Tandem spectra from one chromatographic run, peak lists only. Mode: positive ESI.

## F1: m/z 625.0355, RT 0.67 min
ms2 <- data.frame(x = c(96.9574, 171.0633, 190.9631, 197.0121, 201.0103, 208.9734, 215.0257, 222.9692, 222.9893, 226.9871, 234.9557, 240.9995, 248.9689, 252.9667, 263.0113, 266.9786, 267.9869, 284.9893, 316.9983, 335.0066, 360.9883, 365.0183, 378.9979, 393.0163, 418.9977, 437.0014, 438.0080, 455.0140),
  relInt = c(32, 19, 29, 8, 5, 74, 18, 5, 97, 5, 11, 80, 36, 6, 11, 100, 5, 80, 5, 6, 6, 23, 11, 11, 13, 50, 6, 13))

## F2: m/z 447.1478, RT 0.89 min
ms2 <- data.frame(x = c(140.0701, 203.0544, 259.0829, 313.0273, 347.0953, 348.0986, 447.1472),
  relInt = c(15, 2, 3, 2, 87, 15, 100))

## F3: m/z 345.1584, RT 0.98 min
ms2 <- data.frame(x = c(84.9603, 85.0292, 102.0924, 122.0280, 132.0446, 136.0778, 138.0566, 142.0339, 164.0354, 165.0399, 165.0902, 166.0502, 170.0272, 182.0283, 185.0437, 185.0812, 196.0430, 198.0246, 203.0559, 210.0226, 226.0193, 242.0489, 242.0963, 259.1184, 284.1181, 301.1263, 302.1246, 345.1582),
  relInt = c(1, 1, 3, 1, 7, 1, 4, 1, 2, 1, 1, 10, 13, 1, 1, 5, 10, 3, 5, 11, 4, 12, 1, 9, 4, 8, 11, 100))

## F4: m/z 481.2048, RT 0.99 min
ms2 <- data.frame(x = c(140.0690, 259.1227, 277.1296, 278.1372, 302.1241, 303.1317, 319.1514, 320.1538, 481.2033),
  relInt = c(4, 3, 50, 10, 25, 6, 100, 20, 24))

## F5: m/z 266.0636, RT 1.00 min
ms2 <- data.frame(x = c(84.9604, 95.0866, 120.0821, 136.0775, 147.0442, 148.0495, 166.0888, 177.0573, 204.0754, 204.1021, 205.1056, 234.0369, 266.0630),
  relInt = c(3, 4, 3, 5, 51, 5, 4, 4, 3, 100, 15, 7, 28))

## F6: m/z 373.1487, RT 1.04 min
ms2 <- data.frame(x = c(81.0343, 85.0292, 124.0406, 127.0390, 147.0450, 151.0405, 164.0356, 166.0526, 182.0475, 194.0449, 194.9797, 195.0510, 211.0979, 212.0563, 213.0770, 213.1128, 225.1752, 225.2046, 233.9637, 310.1622, 334.0960, 363.0208, 373.1478),
  relInt = c(2, 3, 3, 100, 3, 2, 3, 10, 9, 61, 2, 3, 18, 7, 11, 4, 2, 2, 2, 6, 2, 6, 78))

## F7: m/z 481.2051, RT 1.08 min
ms2 <- data.frame(x = c(231.0799, 233.1437, 259.1192, 277.1295, 278.1335, 301.1443, 302.1240, 303.1261, 319.0981, 319.1162, 319.1514, 320.1543, 481.2031),
  relInt = c(3, 3, 8, 52, 10, 3, 26, 7, 3, 4, 100, 20, 29))

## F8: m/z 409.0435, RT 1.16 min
ms2 <- data.frame(x = c(97.0293, 124.9532, 135.0452, 142.9647, 166.9626, 178.9652, 184.9751, 196.9763, 219.0208, 232.9303, 238.9883, 245.1704, 249.0773, 250.9863, 256.9984, 268.9943, 270.0015, 279.0829, 287.0092, 309.0053, 320.0033, 363.0371, 364.0468, 369.0349),
  relInt = c(4, 14, 16, 7, 26, 16, 7, 5, 5, 4, 23, 4, 5, 7, 17, 100, 7, 32, 22, 4, 5, 87, 19, 5))

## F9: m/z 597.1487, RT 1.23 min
ms2 <- data.frame(x = c(98.9760, 128.9868, 170.9983, 179.0702, 185.0449, 201.0098, 219.0181, 220.0253, 237.0283, 238.0351, 313.0590, 314.0669, 331.0759, 341.0549, 341.1274, 342.0648, 359.0722),
  relInt = c(3, 2, 3, 4, 3, 4, 63, 2, 71, 2, 30, 2, 10, 100, 4, 16, 11))

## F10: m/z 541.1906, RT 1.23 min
ms2 <- data.frame(x = c(85.0294, 106.0297, 123.0429, 124.0415, 185.0311, 185.0459, 210.1477, 250.0764, 253.7491, 265.0895, 285.0998, 286.0997, 378.1270, 379.1298),
  relInt = c(5, 8, 6, 23, 6, 29, 5, 7, 5, 6, 100, 11, 23, 10))

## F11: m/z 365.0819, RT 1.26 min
ms2 <- data.frame(x = c(86.0608, 86.0974, 90.9776, 128.1080, 132.1039, 136.0632, 140.0695, 141.0922, 169.0875, 185.0423, 203.0342, 203.0540, 203.1411, 205.0487, 245.1537, 347.0963),
  relInt = c(5, 10, 9, 22, 6, 9, 6, 7, 12, 100, 24, 19, 10, 13, 24, 12))

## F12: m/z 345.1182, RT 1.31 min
ms2 <- data.frame(x = c(84.9606, 85.0286, 86.0974, 97.0293, 109.0293, 127.0407, 133.0877, 136.0410, 144.0669, 145.0511, 149.0253, 161.0944, 164.0342, 165.0201, 165.0377, 182.0465, 183.0292, 183.0629, 184.0685, 185.0433, 190.8591, 199.1659, 199.1827, 214.8197, 293.0703, 304.1312, 345.1159),
  relInt = c(3, 20, 12, 4, 2, 10, 3, 4, 4, 4, 3, 8, 59, 4, 18, 4, 49, 100, 8, 16, 2, 2, 4, 2, 3, 3, 53))

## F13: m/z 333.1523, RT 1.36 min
ms2 <- data.frame(x = c(78.0302, 82.0591, 86.0965, 87.1004, 104.0537, 137.0615, 171.1009, 177.0570, 194.8720, 211.9010, 217.0844, 217.1385, 309.9049, 333.1519),
  relInt = c(1, 1, 10, 1, 1, 1, 2, 1, 1, 1, 1, 1, 1, 100))

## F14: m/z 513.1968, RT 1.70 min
ms2 <- data.frame(x = c(140.0683, 141.0737, 169.0497, 183.0671, 205.0474, 250.0811, 251.0886, 285.0642, 285.0992, 286.1024, 307.1338, 455.1617, 513.1973),
  relInt = c(28, 2, 1, 1, 6, 6, 5, 2, 7, 1, 1, 2, 100))

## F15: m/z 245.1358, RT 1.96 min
ms2 <- data.frame(x = c(86.0965, 87.0998, 124.0869, 132.1021, 245.1359),
  relInt = c(11, 1, 1, 1, 100))

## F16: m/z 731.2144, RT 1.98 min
ms2 <- data.frame(x = c(150.0551, 166.0499, 178.0499, 179.0534, 194.0448, 195.0478, 196.0604, 197.0640, 212.0553),
  relInt = c(11, 35, 100, 10, 41, 2, 27, 3, 22))

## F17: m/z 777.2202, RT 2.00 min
ms2 <- data.frame(x = c(85.0285, 95.0491, 110.0600, 122.0600, 123.0440, 137.0472, 138.0551, 153.0545, 166.0499, 167.0534, 181.0369, 194.0448, 195.0483, 196.0605, 197.0638, 212.0554, 213.0589, 224.0555, 225.0593, 242.0658, 243.0693),
  relInt = c(2, 3, 5, 3, 5, 5, 4, 6, 89, 8, 12, 100, 11, 60, 7, 33, 4, 90, 12, 19, 2))

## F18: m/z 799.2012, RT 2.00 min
ms2 <- data.frame(x = c(166.0500, 169.0471, 185.0421, 186.0457, 190.0472, 191.0553, 203.0526, 209.9849, 218.0421, 231.0476, 232.0508, 246.0371, 266.9818, 291.9909, 396.0903, 397.0942, 409.0991, 426.1008, 427.1039, 428.1071, 495.0842),
  relInt = c(3, 3, 85, 6, 2, 16, 18, 3, 3, 46, 4, 3, 4, 2, 15, 3, 3, 100, 21, 2, 3))

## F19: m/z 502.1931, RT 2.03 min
ms2 <- data.frame(x = c(86.0965, 95.0128, 97.0285, 109.0285, 113.0233, 127.0389, 149.0598, 161.0598, 163.0755, 167.0704, 168.0741, 181.0860, 182.0892, 193.0861, 195.1019, 211.0966, 212.0999, 239.0547),
  relInt = c(2, 2, 3, 3, 6, 4, 13, 4, 3, 41, 4, 38, 5, 4, 3, 100, 14, 5))

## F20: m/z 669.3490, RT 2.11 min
ms2 <- data.frame(x = c(84.0810, 86.0974, 98.0974, 119.0506, 147.0441, 147.0808, 148.0474, 162.0573, 165.0910, 166.0961, 178.1227, 202.0893, 204.1020, 205.1071, 218.1201, 273.1616, 275.1798, 301.1566, 345.1584, 508.3079, 581.2595, 612.3031, 613.3027, 614.3034, 615.3198, 626.3032, 640.3318, 669.3487),
  relInt = c(11, 6, 8, 8, 100, 10, 12, 5, 55, 2, 31, 5, 23, 3, 3, 2, 4, 4, 6, 5, 5, 8, 2, 11, 5, 11, 2, 62))

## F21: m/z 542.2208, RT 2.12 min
ms2 <- data.frame(x = c(97.0283, 121.0654, 135.0441, 149.0599, 153.0559, 161.0598, 163.0764, 167.0705, 168.0761, 181.0859, 182.0921, 193.0885, 201.1151, 211.0966, 212.1033, 279.0889, 447.3524),
  relInt = c(9, 3, 32, 13, 3, 8, 3, 45, 5, 37, 4, 6, 4, 100, 13, 4, 2))

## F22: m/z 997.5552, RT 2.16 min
ms2 <- data.frame(x = c(98.0965, 100.0758, 112.1121, 119.0493, 155.1179, 214.1914, 229.2024, 251.0703, 265.0856, 266.0891, 322.1440, 419.1954, 450.2390, 464.2542, 476.2540, 493.2137, 493.2809, 494.2840, 495.2867, 505.2806, 506.2837),
  relInt = c(4, 2, 2, 3, 9, 3, 6, 5, 15, 3, 2, 2, 4, 5, 3, 4, 100, 33, 3, 9, 3))

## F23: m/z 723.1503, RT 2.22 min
ms2 <- data.frame(x = c(98.9753, 116.9874, 134.9980, 158.9985, 170.9988, 177.0092, 185.0147, 201.0076, 203.0251, 219.0178, 237.0283, 243.0218, 261.0278, 279.0382, 295.0520, 313.0588, 314.0670, 331.0691, 337.0657, 355.0700, 356.0808, 365.0906, 397.0794, 399.0674, 493.2798, 494.2946, 499.1128, 593.1615),
  relInt = c(25, 16, 8, 18, 13, 16, 14, 26, 7, 96, 88, 16, 89, 61, 15, 95, 16, 33, 20, 100, 15, 8, 37, 18, 28, 13, 26, 8))

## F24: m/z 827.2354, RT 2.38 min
ms2 <- data.frame(x = c(95.0104, 96.0183, 97.0262, 113.0210, 114.0291, 125.0210, 127.0367, 128.0446, 141.0523, 157.0473, 158.0553, 169.0473, 185.0422, 186.0499, 218.0417, 230.0426, 231.0477, 246.0373, 260.0529, 266.9822, 277.0554, 379.0877, 380.0917, 409.0983, 410.1031, 411.1065, 440.1166, 441.1198),
  relInt = c(12, 13, 12, 15, 6, 11, 12, 12, 13, 15, 9, 26, 35, 13, 5, 12, 30, 28, 8, 9, 6, 38, 9, 100, 31, 5, 27, 6))

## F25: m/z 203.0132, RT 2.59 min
ms2 <- data.frame(x = c(83.0863, 84.9598, 85.0289, 86.0970, 91.0547, 111.0448, 116.9669, 118.0241, 127.0286, 139.9823, 141.0259, 147.0462, 150.0313, 158.0611, 159.0386, 161.0389, 162.0073, 163.0005, 190.0501, 198.0091),
  relInt = c(2, 14, 4, 2, 3, 3, 2, 2, 16, 32, 47, 7, 100, 2, 6, 2, 10, 5, 15, 4))

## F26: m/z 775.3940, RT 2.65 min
ms2 <- data.frame(x = c(84.0815, 91.0550, 98.0974, 112.1122, 119.0499, 129.1314, 129.1403, 147.0441, 148.0489, 155.1198, 169.1358, 203.1210, 204.1022, 217.1377, 275.1801, 276.1816, 518.6772, 775.3922),
  relInt = c(3, 3, 6, 17, 3, 3, 11, 100, 7, 3, 3, 8, 29, 3, 9, 3, 2, 42))

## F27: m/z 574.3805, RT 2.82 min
ms2 <- data.frame(x = c(85.0290, 97.0292, 102.9677, 115.0768, 117.0924, 118.0962, 140.0683, 146.0649, 175.1351, 353.9895, 367.2687, 368.2799, 560.9280),
  relInt = c(4, 4, 4, 4, 45, 3, 100, 4, 21, 4, 33, 7, 4))

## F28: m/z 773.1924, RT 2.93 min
ms2 <- data.frame(x = c(97.0285, 135.0457, 315.0553, 316.0632, 331.0254, 331.0811, 332.0842, 507.1144),
  relInt = c(13, 3, 2, 3, 3, 100, 19, 6))

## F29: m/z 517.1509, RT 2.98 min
ms2 <- data.frame(x = c(76.0285, 81.0342, 85.0291, 87.0448, 89.0605, 99.0446, 109.0292, 127.0398, 133.0868, 140.0699, 147.0459, 153.0194, 177.0560, 185.0006, 194.0475, 217.0499, 231.0655, 232.0706, 233.0749, 307.0599, 308.0680, 366.0382, 367.0482, 447.1668, 517.1496),
  relInt = c(2, 3, 5, 6, 5, 3, 4, 3, 4, 6, 4, 6, 4, 4, 5, 5, 4, 100, 21, 22, 3, 37, 3, 4, 49))

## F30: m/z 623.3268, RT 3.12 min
ms2 <- data.frame(x = c(127.0399, 276.7473, 281.1774, 358.7735, 389.2511, 390.2540, 391.2646, 452.1957, 461.2723, 462.2747, 551.3121, 552.3132, 623.3245),
  relInt = c(3, 2, 4, 2, 58, 14, 3, 2, 100, 29, 13, 3, 67))

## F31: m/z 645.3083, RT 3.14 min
ms2 <- data.frame(x = c(85.0291, 126.9208, 127.0407, 131.0633, 131.0719, 140.0695, 288.3208, 480.3182, 483.2653, 622.7751, 645.3087),
  relInt = c(4, 3, 3, 3, 18, 6, 3, 3, 16, 4, 100))

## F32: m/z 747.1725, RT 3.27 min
ms2 <- data.frame(x = c(97.0283, 99.0812, 103.0398, 109.0291, 117.0910, 121.0655, 127.0403, 145.0507, 175.1354, 233.1775, 315.0517, 331.0808, 332.0842, 425.3178, 507.1172),
  relInt = c(18, 2, 4, 2, 21, 2, 7, 3, 10, 3, 2, 100, 18, 10, 3))

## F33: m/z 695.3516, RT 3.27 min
ms2 <- data.frame(x = c(100.0082, 140.0695, 177.0561, 185.0422, 328.8802, 361.0812, 419.6965, 427.0506, 447.2982, 448.0292, 495.4665, 519.2568, 520.2595, 591.3445, 609.3461, 610.3549, 651.3578, 652.3621, 653.3723),
  relInt = c(4, 8, 5, 68, 5, 21, 4, 4, 8, 6, 4, 100, 28, 7, 35, 5, 88, 36, 8))

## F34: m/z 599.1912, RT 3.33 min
ms2 <- data.frame(x = c(89.0603, 105.0705, 108.9296, 127.0400, 133.0663, 140.0693, 161.0597, 162.0649, 181.0331, 193.0859, 194.0917, 210.0247, 244.2846, 295.3566, 323.8980, 402.1081, 541.8212, 563.8931, 584.5483),
  relInt = c(4, 8, 3, 5, 20, 5, 98, 4, 12, 100, 14, 8, 3, 3, 3, 15, 4, 4, 4))

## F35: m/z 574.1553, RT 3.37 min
ms2 <- data.frame(x = c(81.0706, 95.0861, 122.8795, 125.8537, 127.0400, 140.0694, 145.0302, 169.0156, 177.0547, 178.0609, 257.7935, 306.0894, 380.0946, 409.8484, 429.3938, 505.3911),
  relInt = c(7, 5, 4, 4, 6, 8, 24, 38, 100, 18, 4, 5, 5, 4, 4, 5))

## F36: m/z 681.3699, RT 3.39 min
ms2 <- data.frame(x = c(82.0020, 242.7920, 245.1931, 270.7232, 271.0599, 447.2922, 448.3025, 505.2849, 519.3133, 520.3141, 585.0153, 609.3463, 610.3613, 681.3676),
  relInt = c(3, 4, 4, 5, 63, 66, 15, 4, 72, 28, 4, 39, 9, 100))

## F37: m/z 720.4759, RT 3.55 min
ms2 <- data.frame(x = c(99.0804, 101.0960, 115.0755, 117.0910, 118.0944, 140.0682, 175.1329, 176.1363, 233.1747, 234.1827, 251.1896, 291.2159, 309.2325, 447.3466, 448.3529, 541.3940),
  relInt = c(4, 4, 12, 100, 7, 21, 45, 5, 18, 2, 4, 5, 2, 7, 3, 6))

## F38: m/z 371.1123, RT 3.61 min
ms2 <- data.frame(x = c(90.9772, 103.8784, 119.0506, 123.1180, 124.0871, 147.0441, 148.0493, 155.0327, 180.1082, 181.0521, 191.1074, 202.1098, 238.1075, 323.1526, 371.1126),
  relInt = c(4, 2, 11, 3, 35, 100, 10, 4, 2, 24, 5, 3, 4, 3, 18))

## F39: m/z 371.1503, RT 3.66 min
ms2 <- data.frame(x = c(91.0552, 91.8578, 99.0364, 105.0344, 109.0656, 119.0492, 120.0533, 124.0870, 125.0917, 133.0660, 137.0609, 147.0443, 151.0755, 152.0813, 177.0568, 179.0726, 187.0775, 191.0718, 192.0798, 217.0880, 282.0859, 321.1151, 331.0861, 339.1226, 340.1266, 371.1541),
  relInt = c(17, 3, 3, 8, 4, 49, 4, 40, 4, 7, 19, 52, 40, 4, 4, 7, 6, 6, 14, 8, 4, 5, 18, 100, 30, 17))

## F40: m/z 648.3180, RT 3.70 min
ms2 <- data.frame(x = c(76.0224, 109.1022, 119.0867, 127.0401, 137.0978, 140.0695, 145.0620, 151.1129, 155.1084, 162.0240, 168.0856, 173.1197, 179.0485, 231.0480, 233.0623, 285.1293, 291.1977, 307.2276, 308.0925, 323.1714, 348.2004, 366.2094, 367.2204, 469.2393, 501.2622, 502.2680, 503.2740, 573.2886),
  relInt = c(19, 19, 7, 7, 16, 5, 6, 5, 5, 21, 7, 22, 25, 6, 20, 12, 12, 5, 8, 6, 30, 40, 14, 28, 100, 35, 5, 6))

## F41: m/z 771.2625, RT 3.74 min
ms2 <- data.frame(x = c(147.0454, 175.0391, 202.0618, 204.0410, 205.0473, 206.0542, 218.0599, 232.0739, 395.1180, 429.1524, 430.1601, 771.2644),
  relInt = c(3, 13, 3, 4, 100, 8, 2, 3, 3, 17, 4, 75))

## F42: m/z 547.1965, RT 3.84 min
ms2 <- data.frame(x = c(91.0549, 104.1081, 107.0498, 119.0494, 145.0295, 147.0441, 148.0495, 167.0729, 177.0558, 184.0759, 219.0658, 231.1047, 265.9750, 290.0976, 291.1036, 308.1085, 319.0988, 323.1291, 324.1357, 337.1116, 351.1289, 352.1298, 368.1296, 383.1485, 384.1590, 469.0213),
  relInt = c(3, 8, 6, 14, 2, 100, 11, 10, 3, 9, 2, 8, 2, 3, 3, 7, 3, 2, 2, 3, 8, 2, 4, 48, 11, 2))

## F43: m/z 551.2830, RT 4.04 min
ms2 <- data.frame(x = c(87.0451, 104.1077, 119.0502, 137.0616, 147.0348, 147.0440, 184.0759, 220.0727, 221.0840, 402.1586, 551.2822),
  relInt = c(1, 1, 1, 1, 2, 12, 8, 2, 3, 1, 100))

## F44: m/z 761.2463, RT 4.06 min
ms2 <- data.frame(x = c(91.0549, 119.0492, 147.0441, 148.0474, 177.0571, 181.0497, 191.0728, 192.0805, 207.0654, 209.0844, 371.1125, 372.1219),
  relInt = c(2, 7, 100, 8, 3, 10, 3, 3, 9, 4, 22, 4))

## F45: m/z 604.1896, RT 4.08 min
ms2 <- data.frame(x = c(81.0711, 95.0862, 100.0313, 128.0081, 147.0457, 161.2031, 217.0858, 230.0587, 231.0641, 232.0706, 233.0765, 242.1244, 257.8755, 349.0620, 353.2402, 393.0949, 394.0995, 399.8762, 436.6604, 455.2669, 456.2600, 457.2589, 458.2683, 559.1442),
  relInt = c(3, 3, 3, 3, 15, 3, 3, 23, 4, 100, 29, 5, 3, 3, 6, 54, 27, 4, 3, 14, 55, 24, 4, 6))

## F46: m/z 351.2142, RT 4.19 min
ms2 <- data.frame(x = c(90.9767, 124.0885, 131.0505, 147.0459, 148.0881, 161.0617, 177.0569, 191.0726, 202.1090, 214.0705, 230.1397, 233.0998, 250.9393, 261.0937, 278.0972, 278.6915, 289.0858, 290.0958, 291.1045, 293.1196, 301.0885, 306.0900, 312.7850, 319.0959, 320.1069, 321.1113, 326.3447, 351.2144),
  relInt = c(8, 1, 1, 1, 3, 1, 3, 5, 1, 1, 12, 1, 1, 3, 1, 1, 6, 1, 1, 1, 2, 2, 1, 10, 5, 13, 1, 100))

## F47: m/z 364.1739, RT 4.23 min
ms2 <- data.frame(x = c(81.0707, 90.9776, 126.0544, 133.0890, 149.0250, 162.1305, 202.1108, 240.2366, 244.1334, 262.2142, 304.1513, 305.1603, 307.2779, 364.1735),
  relInt = c(1, 2, 14, 1, 2, 21, 2, 9, 3, 17, 30, 5, 15, 100))

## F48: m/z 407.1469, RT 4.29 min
ms2 <- data.frame(x = c(184.0496, 185.0569, 215.0680, 216.0716),
  relInt = c(48, 24, 100, 15))

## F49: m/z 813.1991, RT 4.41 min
ms2 <- data.frame(x = c(91.0546, 119.0502, 129.0706, 147.0441, 148.0492, 157.0670, 159.0819, 161.0607, 167.0714, 184.0752, 187.0756, 219.1040, 239.0232, 248.0378, 257.0334, 278.0497, 369.0679, 390.0826, 393.0722, 408.0979, 409.0972, 409.1708, 425.1363, 426.1384, 427.1385, 428.1467, 475.1347, 813.2034),
  relInt = c(5, 4, 5, 100, 15, 6, 6, 5, 6, 5, 29, 5, 34, 6, 24, 4, 4, 5, 14, 19, 5, 5, 56, 53, 46, 6, 6, 35))

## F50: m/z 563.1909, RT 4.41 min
ms2 <- data.frame(x = c(91.0550, 100.9243, 102.0684, 107.0494, 119.0504, 121.1021, 122.8929, 147.0441, 148.0487, 167.0721, 178.1227, 179.1285, 181.0518, 187.1144, 245.0807, 246.0871, 249.0215, 315.1947, 316.2033, 367.1218, 381.1366, 399.1505, 563.1966),
  relInt = c(4, 4, 4, 4, 16, 4, 4, 100, 8, 9, 45, 4, 5, 20, 61, 6, 4, 40, 7, 9, 13, 9, 6))

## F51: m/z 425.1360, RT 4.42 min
ms2 <- data.frame(x = c(90.9768, 91.0546, 107.0503, 119.0494, 131.0872, 147.0441, 148.0496, 167.0703, 168.0758, 187.0781, 219.1042, 220.9380, 221.0141, 232.9317, 239.0225, 240.0286, 250.9419, 257.0371, 288.9254, 385.0633, 425.1362),
  relInt = c(4, 1, 3, 4, 1, 34, 4, 14, 1, 3, 1, 3, 1, 3, 11, 1, 1, 6, 1, 1, 100))

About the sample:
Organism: Zea mays with Bacillus subtilis
MS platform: Q-Exactive
Preparation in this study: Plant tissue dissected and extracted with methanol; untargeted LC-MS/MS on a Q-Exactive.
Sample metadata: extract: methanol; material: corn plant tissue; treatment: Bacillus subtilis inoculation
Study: Corn-Bacillus Interaction V
